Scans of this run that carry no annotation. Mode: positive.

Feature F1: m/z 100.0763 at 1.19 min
strong (over 40%): m/z 100.0737 88.0244 83.0808 82.9939

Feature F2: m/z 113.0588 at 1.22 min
strong (over 40%): m/z 113.0594
medium (10 to 40%): m/z 96.0494 95.0486 94.0647 85.0932 85.0683 84.0840

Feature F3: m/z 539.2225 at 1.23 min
strong (over 40%): m/z 337.1060
medium (10 to 40%): m/z 498.4864 366.1522 365.1981 338.1151 337.1685 229.8408 225.1087 150.0688 101.0913

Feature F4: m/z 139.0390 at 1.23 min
strong (over 40%): m/z 139.0429 127.0458 126.0306 121.0311 116.9633 111.0485 102.9707 93.0322 84.9631 83.9984

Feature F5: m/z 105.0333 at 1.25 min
strong (over 40%): m/z 105.0725 105.0313
medium (10 to 40%): m/z 103.6050

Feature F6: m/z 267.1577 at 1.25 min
strong (over 40%): m/z 267.1552 251.0829 227.0377 221.2258 202.1143
medium (10 to 40%): m/z 257.0330 255.0387 251.1585 225.1338 213.1322

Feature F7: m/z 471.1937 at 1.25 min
strong (over 40%): m/z 261.1094
medium (10 to 40%): m/z 449.1924 436.0860 337.1048 291.0891 260.9614 239.0658 235.7793 149.0648 112.0878

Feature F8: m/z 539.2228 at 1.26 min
strong (over 40%): m/z 337.1029
medium (10 to 40%): m/z 498.9612 459.1687 338.1055 336.9349 298.1208 267.1567 261.0610 225.1090 223.0894

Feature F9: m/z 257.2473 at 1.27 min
strong (over 40%): m/z 257.2511 163.0759 150.0994 105.0309
medium (10 to 40%): m/z 241.1140 215.0314 199.0963 197.0735 179.0703 165.0806

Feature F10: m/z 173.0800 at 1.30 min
strong (over 40%): m/z 173.0786 157.0888 156.0717 155.1046 130.0556 127.0735 109.1006 109.0653 100.0248 99.0451

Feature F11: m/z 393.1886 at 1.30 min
strong (over 40%): m/z 311.9618 234.0791 233.0765 226.8370
medium (10 to 40%): m/z 337.1055 235.0869 224.0613 193.0894 173.1300 149.0272

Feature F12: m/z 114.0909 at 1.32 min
strong (over 40%): m/z 114.0922
medium (10 to 40%): m/z 97.0652

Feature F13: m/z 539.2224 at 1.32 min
strong (over 40%): m/z 365.1317 338.1079 337.1050 225.1062
medium (10 to 40%): m/z 443.2715 339.1515 325.1101 309.0090 292.0903 226.1459

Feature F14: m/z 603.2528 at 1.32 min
strong (over 40%): m/z 470.1074 391.0847 383.0948 366.1343 365.1351 337.1016 287.0267 263.0882 261.1540 247.0422

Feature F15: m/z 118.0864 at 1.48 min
strong (over 40%): m/z 118.0878
medium (10 to 40%): m/z 112.9334 108.0505

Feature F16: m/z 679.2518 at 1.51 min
strong (over 40%): m/z 365.1353
medium (10 to 40%): m/z 366.1401 337.1052
weak (up to 10%): m/z 437.2284 341.0083 338.1093 260.2972 235.0657 137.9884 86.9312

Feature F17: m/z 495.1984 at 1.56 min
strong (over 40%): m/z 337.1040
medium (10 to 40%): m/z 338.1076 337.1649 330.7064 315.1122 283.1518 283.1136 275.0411 219.9563 150.0786

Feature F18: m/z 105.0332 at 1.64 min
strong (over 40%): m/z 105.0336
medium (10 to 40%): m/z 105.0682 104.1075 104.0547

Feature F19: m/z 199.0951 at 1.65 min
strong (over 40%): m/z 199.0917 181.0865 156.1017 153.0864 143.1044 140.0415 138.0608 125.0587 115.0557 98.0664

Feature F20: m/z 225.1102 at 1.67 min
strong (over 40%): m/z 225.1104
medium (10 to 40%): m/z 208.1040 206.0502 189.1133 180.0239 154.1186 141.9510 125.0995 99.0432 95.0486

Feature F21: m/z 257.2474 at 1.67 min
strong (over 40%): m/z 257.2475 240.1735 239.1499 163.0733 127.0436
medium (10 to 40%): m/z 249.0586 179.0704 117.0968 106.0636 89.0633

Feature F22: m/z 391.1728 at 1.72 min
strong (over 40%): m/z 233.0797
medium (10 to 40%): m/z 355.1745 245.0406 234.0812 181.0816 168.0750 160.0628
weak (up to 10%): m/z 265.1461 132.0982 130.1679

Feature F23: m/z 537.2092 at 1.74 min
strong (over 40%): m/z 338.1046 337.1071
medium (10 to 40%): m/z 365.1379 336.1144 275.0246 269.0413 259.9702 229.0278 225.1082 221.0898

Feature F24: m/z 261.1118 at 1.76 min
strong (over 40%): m/z 261.1121
medium (10 to 40%): m/z 227.1155 225.0800 215.0546 207.1418 207.0997 153.0881 143.1138 119.0830 109.1068

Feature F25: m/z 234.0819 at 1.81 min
strong (over 40%): m/z 234.0817 199.0953
medium (10 to 40%): m/z 199.1438 197.1336 187.0604 170.0548 153.0903 152.0795 135.1080 85.0272

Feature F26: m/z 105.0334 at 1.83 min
strong (over 40%): m/z 105.0322 104.8327
medium (10 to 40%): m/z 105.0812

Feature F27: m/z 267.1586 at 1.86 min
strong (over 40%): m/z 267.1606 219.1522 119.0861
medium (10 to 40%): m/z 257.1605 249.1412 214.1152 123.0800 97.0982 97.0610 85.0290

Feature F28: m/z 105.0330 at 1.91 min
strong (over 40%): m/z 105.0335
medium (10 to 40%): m/z 93.9047

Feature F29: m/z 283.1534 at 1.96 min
strong (over 40%): m/z 283.1536 281.1317 267.1276 225.9877 223.0966 202.0918 186.1102 177.1118 171.1168 95.0874

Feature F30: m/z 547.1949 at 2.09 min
strong (over 40%): m/z 337.1051
medium (10 to 40%): m/z 338.1057 233.0799
weak (up to 10%): m/z 466.1980 357.2718 311.1386 283.1164 235.0940 205.0441 185.0432

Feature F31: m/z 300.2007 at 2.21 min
strong (over 40%): m/z 283.1751 89.0588
medium (10 to 40%): m/z 286.1251 268.0706 267.1211 265.1402 258.0923 225.0861 184.9865 133.0838

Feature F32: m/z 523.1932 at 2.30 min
strong (over 40%): m/z 337.1047
medium (10 to 40%): m/z 338.1081 209.0790
weak (up to 10%): m/z 339.1382 339.1147 336.8365 307.1206 251.1271 195.1032 163.0696

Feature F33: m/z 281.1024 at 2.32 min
strong (over 40%): m/z 268.0649 265.1440 263.0901 259.0303 249.0962 232.0665 185.0798 140.9910 127.0368 123.0801

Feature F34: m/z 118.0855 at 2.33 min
strong (over 40%): m/z 118.0870
medium (10 to 40%): m/z 106.9129

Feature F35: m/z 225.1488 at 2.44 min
strong (over 40%): m/z 207.1385 181.0494 168.0699 167.0936 149.0939 140.0431 123.1153 123.0803 108.0855 107.0829

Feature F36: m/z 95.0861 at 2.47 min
strong (over 40%): m/z 95.0855
medium (10 to 40%): m/z 87.0257 85.1904

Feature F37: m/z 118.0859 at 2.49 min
strong (over 40%): m/z 118.0853
medium (10 to 40%): m/z 75.0602

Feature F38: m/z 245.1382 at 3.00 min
strong (over 40%): m/z 245.1380 229.1122 227.1254 209.1188 191.1031 183.1015 153.0913 133.1031 125.0944 123.1220

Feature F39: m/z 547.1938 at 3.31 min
strong (over 40%): m/z 337.1049 181.0493
medium (10 to 40%): m/z 343.1009 339.1407 338.1071 233.0771 199.0581 185.0814 182.0515
weak (up to 10%): m/z 335.1817

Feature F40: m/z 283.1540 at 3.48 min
strong (over 40%): m/z 283.1513 265.1449 247.1297 219.0198 113.0788 112.0764 111.0695 99.0867
medium (10 to 40%): m/z 265.1843 135.1150

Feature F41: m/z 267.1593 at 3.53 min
strong (over 40%): m/z 267.1562
medium (10 to 40%): m/z 250.1650 249.1502 207.0701 206.1643 167.1075 130.9697 111.0485 99.0432 97.9955

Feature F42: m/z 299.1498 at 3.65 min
strong (over 40%): m/z 149.0592
medium (10 to 40%): m/z 299.1455 293.1854 281.1382 263.1593 257.2446 238.1763 150.0647 117.0751 111.0799

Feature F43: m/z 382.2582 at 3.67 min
strong (over 40%): m/z 382.2621
medium (10 to 40%): m/z 380.2068 345.2227 291.2133 290.2090 248.1201 227.0737 195.0973 141.0950 125.0929

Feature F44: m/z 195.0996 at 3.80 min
strong (over 40%): m/z 195.1010
medium (10 to 40%): m/z 179.0863 150.1492 146.9319 137.0466 136.0454 135.1034 135.0434 133.0824 111.0820

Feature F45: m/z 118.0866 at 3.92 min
strong (over 40%): m/z 118.0864
medium (10 to 40%): m/z 91.0508

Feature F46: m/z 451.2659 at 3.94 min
strong (over 40%): m/z 451.2654
medium (10 to 40%): m/z 449.2517 431.2256 417.2538 275.1474 261.1334 245.1392 231.1174 227.1269 141.0885

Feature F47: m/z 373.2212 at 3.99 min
strong (over 40%): m/z 373.2210 149.0578
medium (10 to 40%): m/z 355.2109 355.1737 340.1205 301.1868 175.0910 153.0927 143.0862 127.1130

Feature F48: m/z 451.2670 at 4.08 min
strong (over 40%): m/z 451.2644 449.2477 335.1816
medium (10 to 40%): m/z 449.2966 433.2601 415.2285 336.1870 227.1266 155.1049 105.0324

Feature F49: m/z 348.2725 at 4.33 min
strong (over 40%): m/z 315.1769 305.1392 295.2213 293.2100 277.2171 195.1390 189.1147 173.1163 155.1083 135.1173

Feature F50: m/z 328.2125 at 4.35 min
strong (over 40%): m/z 328.2146 309.2024 266.2101 189.1155 123.0817 97.0616
medium (10 to 40%): m/z 311.2186 292.1929 284.2215 158.1173

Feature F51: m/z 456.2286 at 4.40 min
strong (over 40%): m/z 456.2311 211.0937
medium (10 to 40%): m/z 267.1208 245.1381 171.0997 145.0657 125.0973
weak (up to 10%): m/z 423.2377 403.2424 97.1022

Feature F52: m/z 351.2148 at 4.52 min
strong (over 40%): m/z 351.2138
medium (10 to 40%): m/z 349.2003 349.1605 334.2043 333.3074 237.1149 219.1378 201.1550 113.0920 99.0838

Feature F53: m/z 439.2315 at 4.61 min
strong (over 40%): m/z 439.2306 437.2561 247.1300 227.1242 209.1213 191.1031 126.0988 123.0757
medium (10 to 40%): m/z 422.2461 407.2361

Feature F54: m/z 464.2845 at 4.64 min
strong (over 40%): m/z 341.1006 237.0761 149.0602 149.0218
medium (10 to 40%): m/z 342.1040 249.1101 193.0876 150.0615 105.0328 89.0580

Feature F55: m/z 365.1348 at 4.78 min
strong (over 40%): m/z 365.1375
medium (10 to 40%): m/z 363.1849 347.2657 329.1801 201.1179 183.1040 180.9885 121.1010
weak (up to 10%): m/z 152.1163 141.0193

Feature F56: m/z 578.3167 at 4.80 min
strong (over 40%): m/z 543.2848 525.2669 387.1983 373.1846 369.1838 337.1053 227.1262 213.1100 171.1114 125.0994

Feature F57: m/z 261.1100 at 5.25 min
strong (over 40%): m/z 261.1075
medium (10 to 40%): m/z 245.2118 230.1302 224.1744 174.0625 163.1381 143.9974 129.0929 95.0854 78.0270

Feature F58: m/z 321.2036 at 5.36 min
strong (over 40%): m/z 321.2046
medium (10 to 40%): m/z 319.3079 281.1641 263.0745 260.1703 259.1713 141.0952 139.0804 125.0975 125.0197

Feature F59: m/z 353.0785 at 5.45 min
strong (over 40%): m/z 353.0795
medium (10 to 40%): m/z 337.2780 337.2376 336.2911 317.2539 175.1353 163.1101 157.0990 138.0583 109.0964

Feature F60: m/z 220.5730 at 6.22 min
strong (over 40%): m/z 163.0763 105.0339
medium (10 to 40%): m/z 218.0739 215.0227 209.0891 209.0643 197.0135 180.0776 179.0025 161.1044

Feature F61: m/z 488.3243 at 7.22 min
strong (over 40%): m/z 391.3399
medium (10 to 40%): m/z 455.3452 453.3512 408.3725 325.2903 293.2796 233.0796 195.1212 181.1217 124.1187

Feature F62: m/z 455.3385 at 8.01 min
strong (over 40%): m/z 455.3343
medium (10 to 40%): m/z 453.3100
weak (up to 10%): m/z 453.3435 339.3252 325.1197 297.2234 227.1904 190.1122 121.0986 97.1217

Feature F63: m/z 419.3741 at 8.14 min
strong (over 40%): m/z 419.3737 195.1237 133.0875
medium (10 to 40%): m/z 303.2292 196.1344 173.1275 123.1154 95.0844 93.0572 85.0951

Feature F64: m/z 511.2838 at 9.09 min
strong (over 40%): m/z 142.9387
medium (10 to 40%): m/z 511.2810 182.1171 144.9416
weak (up to 10%): m/z 465.3766 365.1413 349.9348 252.2058 224.1658 142.8715

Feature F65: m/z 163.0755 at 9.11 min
strong (over 40%): m/z 163.0779 148.0813 105.0353
medium (10 to 40%): m/z 150.9249 150.0300 146.0563 132.0390 104.0447 94.8550
weak (up to 10%): m/z 77.0033

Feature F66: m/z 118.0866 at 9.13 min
strong (over 40%): m/z 118.0865
medium (10 to 40%): m/z 117.4950 117.0796

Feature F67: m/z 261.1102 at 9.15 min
strong (over 40%): m/z 261.1120
medium (10 to 40%): m/z 245.1371 243.1524 175.1473 152.0845 127.1086
weak (up to 10%): m/z 186.0532 173.0647 159.1212 147.1151

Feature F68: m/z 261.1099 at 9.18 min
strong (over 40%): m/z 261.1098
medium (10 to 40%): m/z 243.1678 243.1306 185.0999 184.0979 174.0912 168.0750 125.0350 101.0573 90.9749

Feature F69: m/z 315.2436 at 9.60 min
strong (over 40%): m/z 149.1184
medium (10 to 40%): m/z 313.3223 313.2936 297.3674 258.1850 255.9822 151.1220 150.1261 123.1406 105.0754

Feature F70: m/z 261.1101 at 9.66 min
strong (over 40%): m/z 261.1115
medium (10 to 40%): m/z 219.1168 209.1547 204.1399 171.0907 150.0736 148.0036 143.1399 124.0855 119.0839

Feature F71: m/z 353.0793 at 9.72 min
strong (over 40%): m/z 353.0757 351.2142 333.2165 271.1584 195.9563 176.1195
medium (10 to 40%): m/z 351.1777 334.2933 253.1726 114.1386

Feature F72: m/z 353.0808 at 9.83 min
strong (over 40%): m/z 353.0834 351.2147
medium (10 to 40%): m/z 351.2802 351.1819 283.1802 238.0993 203.1336 196.1961 171.1584 101.0736

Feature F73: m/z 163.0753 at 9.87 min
strong (over 40%): m/z 163.0770
medium (10 to 40%): m/z 145.0727 124.0921 123.0756 122.0588 107.0608 105.0343

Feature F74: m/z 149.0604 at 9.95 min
strong (over 40%): m/z 149.0622 109.0801 95.0159
medium (10 to 40%): m/z 130.0390 123.9663 92.0019 91.0567 90.0806 88.9315 83.8656

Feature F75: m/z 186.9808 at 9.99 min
strong (over 40%): m/z 163.9650 116.9532
medium (10 to 40%): m/z 146.9584 145.9553 134.9626 133.0733 128.9664 118.9661 115.9615 98.9601

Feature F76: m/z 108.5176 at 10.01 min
strong (over 40%): m/z 98.0112 87.0041
medium (10 to 40%): m/z 99.9585 90.9370 89.0070 87.1145 86.0088
weak (up to 10%): m/z 99.1322

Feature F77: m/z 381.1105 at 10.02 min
strong (over 40%): m/z 381.1117 357.1329 350.2766 339.0765 331.2249 250.9412 224.1179 220.9185 214.9207 166.0479

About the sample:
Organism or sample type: Homo sapiens
Instrument: maXis
Preparation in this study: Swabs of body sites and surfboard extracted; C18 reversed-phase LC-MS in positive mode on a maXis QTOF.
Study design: Skin and surface swab metabolomics of surfers sampled, covering body sites and the surfboard. The design compares body site and surfboard across volunteers.
Material: skin swab: Chest
Method: C18 reversed phase, positive mode, maXis
Project: Surferbiome Ireland
Repository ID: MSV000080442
